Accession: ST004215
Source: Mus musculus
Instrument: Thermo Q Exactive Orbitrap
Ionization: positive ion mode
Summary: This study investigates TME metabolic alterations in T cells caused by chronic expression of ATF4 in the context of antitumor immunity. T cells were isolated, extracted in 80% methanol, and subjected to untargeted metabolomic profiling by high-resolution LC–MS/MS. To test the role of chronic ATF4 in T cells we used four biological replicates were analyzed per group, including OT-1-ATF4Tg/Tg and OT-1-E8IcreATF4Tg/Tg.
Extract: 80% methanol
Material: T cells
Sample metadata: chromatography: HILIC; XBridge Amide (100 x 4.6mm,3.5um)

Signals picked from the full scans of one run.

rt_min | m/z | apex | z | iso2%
10.52 | 198.0870 | 4.1e4 | - | -
10.52 | 217.1180 | 2.1e4 | - | -
10.52 | 218.2110 | 1.8e4 | - | -
10.52 | 156.1131 | 1.7e4 | - | -
10.55 | 191.0402 | 4.6e4 | - | -
10.55 | 187.0302 | 2.2e4 | - | -
10.55 | 161.1071 | 1.7e4 | - | -
10.55 | 85.0841 | 1.6e4 | - | -
10.58 | 178.0085 | 8.2e4 | - | -
10.58 | 582.0599 | 6.9e4 | - | -
10.58 | 598.0339 | 6.5e4 | - | -
10.58 | 207.0140 | 5.6e4 | - | -
10.58 | 132.1140 | 3.7e4 | - | -
10.61 | 434.3117 | 1.3e5 | - | -
10.61 | 146.1591 | 6.6e4 | - | -
10.61 | 137.0707 | 4.9e4 | - | -
10.61 | 252.1438 | 3.2e4 | - | -
10.61 | 157.1333 | 2.6e4 | - | -
10.61 | 222.9880 | 2.4e4 | - | -
10.61 | 190.1436 | 2.0e4 | - | -
10.61 | 244.1189 | 2.0e4 | - | -
10.61 | 99.0916 | 1.6e4 | - | -
10.61 | 289.1864 | 1.6e4 | - | -
10.63 | 193.9823 | 1.1e5 | - | -
10.63 | 385.1281 | 9.2e4 | - | -
10.63 | 316.1624 | 4.8e4 | - | -
10.63 | 150.0134 | 3.2e4 | - | -
10.63 | 244.1289 | 2.9e4 | - | -
10.63 | 451.0849 | 2.3e4 | - | -
10.63 | 152.1432 | 2.1e4 | - | -
10.63 | 233.0782 | 1.9e4 | - | -
10.63 | 64.5264 | 1.7e4 | - | -
10.63 | 435.1105 | 1.6e4 | - | -
10.63 | 220.1327 | 1.6e4 | - | -
10.66 | 236.1393 | 2.2e4 | - | -
10.66 | 140.0014 | 2.1e4 | - | -
10.66 | 184.0453 | 1.9e4 | - | -
10.66 | 181.9612 | 1.6e4 | - | -
10.69 | 88.0393 | 9.2e4 | - | -
10.69 | 348.0173 | 3.7e4 | - | -
10.69 | 363.9911 | 3.2e4 | - | -
10.69 | 132.0609 | 2.5e4 | - | -
10.69 | 112.0757 | 1.9e4 | - | -
10.72 | 133.0546 | 5.5e4 | - | -
10.72 | 174.0760 | 2.4e4 | - | -
10.75 | 132.0970 | 2.0e5 | - | -
10.75 | 375.1138 | 1.4e5 | - | -
10.75 | 112.0868 | 8.5e4 | - | -
10.75 | 118.0817 | 4.6e4 | - | -
10.75 | 166.0811 | 4.1e4 | - | -
10.75 | 96.0555 | 3.4e4 | - | -
10.75 | 165.9876 | 3.2e4 | - | -
10.75 | 260.0527 | 2.4e4 | - | -
10.75 | 75.0634 | 1.6e4 | - | -
10.78 | 171.0164 | 3.1e5 | - | -
10.78 | 155.0425 | 1.1e5 | - | -
10.78 | 133.0547 | 8.7e4 | - | -
10.78 | 285.2166 | 7.9e4 | - | -
10.78 | 157.0605 | 5.7e4 | - | -
10.78 | 713.1288 | 5.2e4 | - | -
10.78 | 212.1391 | 3.3e4 | - | -
10.78 | 173.0147 | 2.5e4 | - | -
10.78 | 309.0777 | 2.3e4 | - | -
10.78 | 155.1540 | 1.9e4 | - | -
10.78 | 136.0867 | 1.8e4 | - | -
10.78 | 178.0609 | 1.8e4 | - | -
10.78 | 148.0869 | 1.7e4 | - | -
10.80 | 87.0552 | 2.5e5 | - | -
10.80 | 740.1406 | 1.4e5 | 1 | -
10.80 | 134.0575 | 1.0e5 | - | -
10.80 | 116.0343 | 1.0e5 | - | -
10.80 | 133.0661 | 9.5e4 | - | -
10.80 | 133.0650 | 7.8e4 | - | -
10.80 | 74.0235 | 5.0e4 | - | -
10.80 | 118.0906 | 4.6e4 | - | -
10.80 | 133.0678 | 4.5e4 | - | -
10.80 | 762.1216 | 4.0e4 | - | -
10.80 | 60.0639 | 3.4e4 | - | -
10.80 | 138.0547 | 3.2e4 | - | -
10.80 | 83.0628 | 2.7e4 | - | -
10.80 | 683.9975 | 2.4e4 | - | -
10.80 | 198.1235 | 2.2e4 | - | -
10.80 | 193.1334 | 2.0e4 | - | -
10.80 | 200.1279 | 1.7e4 | - | -
10.80 | 261.1231 | 1.6e4 | - | -
10.83 | 192.9984 | 2.3e5 | - | -
10.83 | 257.1856 | 1.8e5 | 1 | -
10.83 | 177.0244 | 1.6e5 | - | -
10.83 | 630.0691 | 1.5e5 | 1 | -
10.83 | 646.0432 | 1.5e5 | 1 | -
10.83 | 348.0695 | 1.1e5 | - | -
10.83 | 208.9722 | 8.4e4 | - | -
10.83 | 127.1229 | 8.3e4 | - | -
10.83 | 156.1017 | 6.9e4 | - | -
10.83 | 668.0252 | 6.8e4 | 1 | -
10.83 | 204.0860 | 4.8e4 | - | -
10.83 | 118.0817 | 4.8e4 | - | -
10.83 | 652.0510 | 4.5e4 | - | -
10.83 | 134.0710 | 3.0e4 | - | -
10.83 | 126.0913 | 2.8e4 | - | -
10.83 | 176.1279 | 2.0e4 | - | -
10.83 | 186.0871 | 1.8e4 | - | -
10.86 | 214.0585 | 8.3e4 | - | -
10.86 | 146.1590 | 7.9e4 | - | -
10.86 | 325.0515 | 3.4e4 | - | -
10.86 | 363.0072 | 2.1e4 | - | -
10.86 | 194.9965 | 1.6e4 | - | -
10.89 | 198.0523 | 3.4e4 | - | -
10.89 | 347.0332 | 2.5e4 | - | -
10.89 | 65.0192 | 2.0e4 | - | -
10.92 | 238.0446 | 1.3e5 | - | -
10.92 | 254.0186 | 8.9e4 | - | -
10.92 | 271.2011 | 8.7e4 | - | -
10.92 | 168.1229 | 4.1e4 | - | -
10.92 | 276.0006 | 3.4e4 | - | -
10.92 | 100.0392 | 1.8e4 | - | -
10.95 | 257.9323 | 8.9e4 | - | -
10.95 | 159.0762 | 7.9e4 | - | -
10.95 | 205.0817 | 5.3e4 | - | -
10.95 | 274.9588 | 3.5e4 | - | -
10.95 | 213.1131 | 2.4e4 | - | -
10.95 | 229.2019 | 1.8e4 | - | -
10.95 | 228.2317 | 1.6e4 | - | -
10.98 | 176.1028 | 4.2e5 | 1 | -
10.98 | 168.0765 | 2.6e4 | - | -
10.98 | 200.1755 | 2.6e4 | - | -
11.01 | 245.1128 | 7.6e4 | - | -
11.01 | 667.0813 | 2.7e4 | - | -
11.01 | 132.1136 | 2.1e4 | - | -
11.03 | 160.1330 | 3.4e5 | 1 | -
11.03 | 198.2088 | 1.9e5 | 2 | -
11.03 | 132.0974 | 1.8e5 | - | -
11.03 | 151.0864 | 4.5e4 | - | -
11.03 | 201.1231 | 1.9e4 | - | -
11.03 | 236.1392 | 1.8e4 | - | -
11.06 | 393.2852 | 2.4e5 | - | -
11.06 | 104.9923 | 2.0e5 | - | -
11.06 | 178.1224 | 1.0e5 | - | -
11.06 | 188.1755 | 8.0e4 | - | -
11.06 | 339.0693 | 7.5e4 | - | -
11.06 | 143.0814 | 6.2e4 | - | -
11.06 | 113.1072 | 5.9e4 | - | -
11.06 | 191.0659 | 5.0e4 | - | -
11.06 | 109.0759 | 4.5e4 | - | -
11.06 | 554.0768 | 3.6e4 | - | -
11.06 | 147.1708 | 3.1e4 | - | -
11.06 | 80.9478 | 2.8e4 | - | -
11.06 | 243.2426 | 2.7e4 | - | -
11.06 | 165.1133 | 2.7e4 | - | -
11.06 | 186.9951 | 2.1e4 | - | -
11.06 | 62.9819 | 2.0e4 | - | -
11.09 | 230.1396 | 4.7e5 | - | -
11.09 | 166.0971 | 1.5e5 | - | -
11.09 | 434.3117 | 1.5e5 | - | -
11.09 | 176.1392 | 9.8e4 | - | -
11.09 | 150.1123 | 8.6e4 | - | -
11.09 | 361.1824 | 7.3e4 | - | -
11.09 | 146.0187 | 6.6e4 | - | -
11.09 | 190.0972 | 4.2e4 | - | -
11.09 | 170.0922 | 3.7e4 | - | -
11.09 | 272.1502 | 3.5e4 | - | -
11.09 | 128.9536 | 2.9e4 | - | -
11.09 | 183.1238 | 2.7e4 | - | -
11.09 | 217.1044 | 2.2e4 | - | -
11.09 | 184.0453 | 2.1e4 | - | -
11.09 | 218.2112 | 1.9e4 | - | -
11.09 | 199.2166 | 1.9e4 | - | -
11.09 | 289.1864 | 1.7e4 | - | -
11.12 | 615.1527 | 1.6e5 | 1 | -
11.12 | 198.0874 | 3.3e4 | - | -
11.12 | 247.1662 | 3.3e4 | - | -
11.12 | 210.1001 | 2.6e4 | - | -
11.12 | 258.1446 | 2.0e4 | - | -
11.12 | 393.1727 | 2.0e4 | - | -
11.12 | 156.1382 | 1.9e4 | - | -
11.12 | 244.1186 | 1.8e4 | - | -
11.12 | 175.1309 | 1.7e4 | - | -
11.15 | 126.1025 | 2.9e5 | 1 | -
11.15 | 158.9123 | 2.1e5 | - | -
11.15 | 69.0448 | 1.0e5 | - | -
11.15 | 62.0602 | 7.0e4 | - | -
11.15 | 180.8942 | 6.5e4 | - | -
11.15 | 183.9649 | 5.9e4 | - | -
11.15 | 278.8614 | 5.7e4 | - | -
11.15 | 142.9385 | 4.9e4 | - | -
11.15 | 208.1077 | 4.7e4 | - | -
11.15 | 199.9388 | 4.2e4 | - | -
11.15 | 153.9570 | 2.8e4 | - | -
11.15 | 286.2484 | 2.4e4 | - | -
11.15 | 147.0550 | 1.6e4 | - | -
11.18 | 294.8350 | 6.0e4 | - | -
11.18 | 155.1177 | 5.5e4 | - | -
11.18 | 360.1493 | 5.0e4 | - | -
11.18 | 332.7907 | 2.0e4 | - | -
11.18 | 194.1021 | 1.9e4 | - | -
11.18 | 106.0685 | 1.7e4 | - | -
11.18 | 155.1541 | 1.7e4 | - | -
11.18 | 196.1330 | 1.7e4 | - | -
11.18 | 195.1490 | 1.6e4 | - | -
11.18 | 99.0916 | 1.6e4 | - | -
11.21 | 146.1698 | 4.4e4 | - | -
11.21 | 103.1229 | 2.5e4 | - | -
11.21 | 315.0582 | 2.2e4 | - | -
11.24 | 219.1700 | 1.4e5 | - | -
11.24 | 144.9273 | 9.9e4 | - | -
11.24 | 239.2478 | 9.2e4 | - | -
11.24 | 231.0971 | 3.4e4 | - | -
11.24 | 325.0425 | 2.8e4 | - | -
11.24 | 122.0713 | 1.6e4 | - | -
11.29 | 96.9273 | 1.1e5 | - | -
11.29 | 686.0955 | 3.0e4 | - | -
11.32 | 129.1386 | 4.6e5 | 1 | -
11.32 | 702.0699 | 2.5e5 | 1 | -
11.32 | 196.8681 | 1.4e5 | - | -
11.32 | 176.8834 | 9.5e4 | - | -
11.32 | 405.0084 | 7.7e4 | - | -
11.32 | 245.2332 | 5.3e4 | - | -
11.32 | 118.0821 | 4.5e4 | - | -
11.32 | 422.0352 | 4.3e4 | - | -
11.32 | 589.0426 | 3.8e4 | - | -
11.32 | 252.8345 | 3.3e4 | - | -
11.32 | 349.0534 | 3.0e4 | - | -
11.32 | 163.0267 | 2.9e4 | - | -
11.32 | 132.0606 | 2.7e4 | - | -
11.32 | 195.0762 | 2.2e4 | - | -
11.32 | 152.8880 | 2.0e4 | - | -
11.32 | 653.1085 | 2.0e4 | - | -
11.32 | 153.0657 | 1.6e4 | - | -
11.35 | 203.2227 | 3.6e5 | 1 | -
11.35 | 605.0173 | 3.0e5 | 1 | -
11.35 | 147.1621 | 1.5e5 | - | -
11.35 | 642.9723 | 1.4e5 | - | -
11.35 | 268.8082 | 1.2e5 | - | -
11.35 | 146.1602 | 1.2e5 | - | -
11.35 | 214.8404 | 1.1e5 | - | -
11.35 | 213.2070 | 1.0e5 | - | -
11.35 | 146.1593 | 1.0e5 | - | -
11.35 | 680.9273 | 6.3e4 | - | -
11.38 | 136.9340 | 2.9e5 | - | -
11.38 | 265.1114 | 1.4e5 | - | -
11.38 | 136.9311 | 6.5e4 | - | -
11.41 | 335.0729 | 1.1e5 | - | -
11.41 | 98.0002 | 3.7e4 | - | -
11.44 | 136.9554 | 4.3e4 | - | -
11.44 | 94.9262 | 3.0e4 | - | -
11.46 | 208.0134 | 4.0e5 | 1 | -
11.46 | 438.7874 | 6.1e4 | - | -
11.46 | 136.9503 | 6.0e4 | - | -
11.46 | 176.8670 | 5.3e4 | - | -
11.46 | 266.9255 | 5.2e4 | - | -
11.46 | 136.9274 | 4.8e4 | - | -
11.46 | 291.9745 | 4.3e4 | - | -
11.46 | 194.9454 | 3.5e4 | - | -
11.46 | 193.9615 | 3.4e4 | - | -
11.46 | 704.0703 | 2.5e4 | - | -
11.46 | 316.7851 | 2.5e4 | - | -
11.46 | 163.1117 | 2.2e4 | - | -
11.49 | 136.9347 | 3.4e5 | - | -
11.49 | 136.9444 | 2.7e5 | - | -
11.49 | 434.8290 | 9.0e4 | - | -
11.49 | 198.9593 | 6.7e4 | - | -
11.49 | 121.0162 | 4.7e4 | - | -
11.49 | 138.9324 | 4.4e4 | - | -
11.49 | 332.9127 | 4.0e4 | - | -
11.49 | 278.9513 | 3.9e4 | - | -
11.49 | 240.8735 | 2.4e4 | - | -
11.52 | 196.9611 | 4.1e5 | - | -
11.52 | 249.9985 | 2.3e5 | - | -
11.52 | 264.9274 | 2.1e5 | - | -
11.52 | 528.8477 | 2.1e5 | - | -
11.52 | 210.8725 | 1.5e5 | - | -
11.52 | 234.9044 | 1.1e5 | - | -
11.52 | 740.0262 | 9.5e4 | - | -
11.52 | 234.9269 | 9.5e4 | - | -
11.52 | 269.9438 | 9.0e4 | - | -
11.52 | 136.9486 | 8.5e4 | - | -
11.52 | 209.0918 | 7.8e4 | - | -
11.52 | 362.9039 | 7.7e4 | - | -
11.52 | 305.9900 | 6.9e4 | - | -
11.52 | 136.9214 | 6.7e4 | - | -
11.52 | 318.8778 | 6.3e4 | - | -
11.52 | 436.8080 | 5.7e4 | - | -
11.52 | 626.8235 | 5.5e4 | - | -
11.52 | 278.8293 | 5.4e4 | - | -
11.52 | 136.9833 | 5.3e4 | - | -
11.52 | 406.8258 | 5.1e4 | - | -
11.52 | 80.9867 | 4.9e4 | - | -
11.52 | 241.9976 | 4.9e4 | - | -
11.52 | 340.8291 | 4.7e4 | - | -
11.52 | 234.9010 | 4.7e4 | - | -
11.52 | 434.8659 | 4.5e4 | - | -
11.52 | 632.7591 | 4.0e4 | - | -
11.52 | 386.0252 | 3.8e4 | - | -
11.52 | 234.8396 | 3.7e4 | - | -
11.52 | 236.0081 | 3.3e4 | - | -
11.52 | 181.9615 | 3.3e4 | - | -
11.52 | 94.9323 | 3.1e4 | - | -
11.52 | 332.8725 | 2.7e4 | - | -
11.52 | 277.1044 | 2.6e4 | - | -
11.52 | 538.7436 | 2.5e4 | - | -
11.52 | 256.1749 | 2.0e4 | - | -
11.55 | 334.8731 | 4.7e5 | - | -
11.55 | 372.8284 | 3.7e5 | - | -
11.55 | 156.0419 | 3.4e5 | - | -
11.55 | 114.8926 | 3.0e5 | - | -
11.55 | 238.9130 | 2.7e5 | - | -
11.55 | 274.8518 | 2.7e5 | - | -
11.55 | 140.9361 | 2.4e5 | - | -
11.55 | 122.9244 | 1.9e5 | - | -
11.55 | 276.8311 | 1.9e5 | - | -
11.55 | 336.8520 | 1.7e5 | - | -
11.55 | 336.8706 | 1.7e5 | - | -
11.55 | 530.8261 | 1.5e5 | - | -
11.55 | 432.8497 | 1.4e5 | - | -
11.55 | 308.8490 | 1.4e5 | - | -
11.55 | 336.8891 | 1.4e5 | - | -
11.55 | 374.8079 | 1.4e5 | - | -
11.55 | 374.8264 | 1.3e5 | - | -
11.55 | 168.8619 | 1.2e5 | - | -
11.55 | 140.9172 | 1.2e5 | - | -
11.55 | 232.8413 | 1.2e5 | - | -
11.55 | 180.8713 | 1.1e5 | - | -
11.55 | 532.8056 | 1.0e5 | - | -
11.55 | 151.9508 | 1.0e5 | - | -
11.55 | 220.9011 | 1.0e5 | - | -
11.55 | 238.8753 | 1.0e5 | - | -
11.55 | 205.9614 | 9.9e4 | - | -
11.55 | 376.7870 | 9.7e4 | - | -
11.55 | 470.8055 | 9.0e4 | - | -
11.55 | 276.8498 | 8.8e4 | - | -
11.55 | 530.8459 | 8.7e4 | - | -
11.55 | 310.8465 | 8.6e4 | - | -
11.55 | 165.9666 | 7.5e4 | - | -
11.55 | 628.8010 | 7.3e4 | - | -
11.55 | 212.8700 | 7.3e4 | - | -
11.55 | 330.8180 | 7.2e4 | - | -
11.55 | 123.9198 | 6.8e4 | - | -
11.55 | 532.8253 | 6.7e4 | - | -
11.55 | 116.8907 | 6.3e4 | - | -
11.55 | 434.8469 | 6.3e4 | - | -
11.55 | 109.9167 | 6.2e4 | - | -
11.55 | 212.8515 | 6.2e4 | - | -
11.55 | 266.8388 | 6.1e4 | - | -
11.55 | 77.9263 | 6.1e4 | - | -
11.55 | 630.7796 | 5.9e4 | - | -
11.55 | 534.7850 | 5.8e4 | - | -
11.55 | 376.8054 | 5.8e4 | - | -
11.55 | 210.0115 | 5.1e4 | - | -
11.55 | 152.9350 | 4.9e4 | - | -
11.55 | 192.9063 | 4.8e4 | - | -
11.55 | 436.8266 | 4.3e4 | - | -
11.55 | 266.1513 | 4.3e4 | - | -
11.55 | 118.0904 | 4.2e4 | - | -
11.55 | 208.9975 | 4.2e4 | - | -
11.55 | 534.8040 | 4.1e4 | - | -
11.55 | 294.9287 | 3.9e4 | - | -
11.55 | 204.9064 | 3.9e4 | - | -
11.55 | 310.8283 | 3.6e4 | - | -
11.55 | 472.8035 | 3.6e4 | - | -
11.55 | 268.8361 | 3.5e4 | - | -
11.55 | 472.7846 | 3.5e4 | - | -
11.55 | 179.9458 | 3.2e4 | - | -
11.55 | 146.1706 | 3.1e4 | - | -
11.55 | 476.7430 | 3.0e4 | - | -
11.55 | 388.8597 | 3.0e4 | - | -
11.55 | 210.9404 | 2.8e4 | - | -
11.55 | 630.8016 | 2.6e4 | - | -
11.55 | 191.9821 | 2.5e4 | - | -
11.55 | 314.8052 | 2.3e4 | - | -
11.55 | 124.9225 | 2.2e4 | - | -
11.55 | 486.8365 | 2.0e4 | - | -
11.58 | 193.9978 | 1.9e5 | - | -
11.58 | 136.9471 | 1.4e5 | - | -
11.58 | 338.8311 | 1.2e5 | - | -
11.58 | 206.9817 | 9.8e4 | - | -
11.58 | 250.8076 | 7.9e4 | - | -
11.58 | 136.9590 | 7.8e4 | - | -
11.58 | 136.9229 | 6.8e4 | - | -
11.58 | 164.9349 | 6.8e4 | - | -
11.58 | 174.8957 | 6.1e4 | - | -
11.58 | 314.7867 | 5.7e4 | - | -
11.58 | 170.8595 | 5.4e4 | - | -
11.58 | 373.0287 | 5.1e4 | - | -
11.58 | 252.8051 | 4.6e4 | - | -
11.58 | 338.8495 | 4.5e4 | - | -
11.58 | 378.7851 | 4.3e4 | - | -
11.58 | 348.7842 | 4.2e4 | - | -
11.58 | 136.9522 | 4.1e4 | - | -
11.58 | 136.8970 | 4.1e4 | - | -
11.58 | 237.9785 | 3.9e4 | - | -
11.58 | 312.8076 | 3.5e4 | - | -
11.58 | 350.7634 | 3.4e4 | - | -
11.58 | 169.9607 | 2.9e4 | - | -
11.58 | 412.7633 | 2.9e4 | - | -
11.58 | 474.7638 | 2.7e4 | - | -
11.58 | 195.9960 | 2.6e4 | - | -
11.60 | 79.9925 | 6.0e4 | - | -
11.60 | 233.0782 | 4.8e4 | - | -
11.60 | 514.8524 | 4.7e4 | - | -
11.63 | 356.8546 | 2.0e5 | - | -
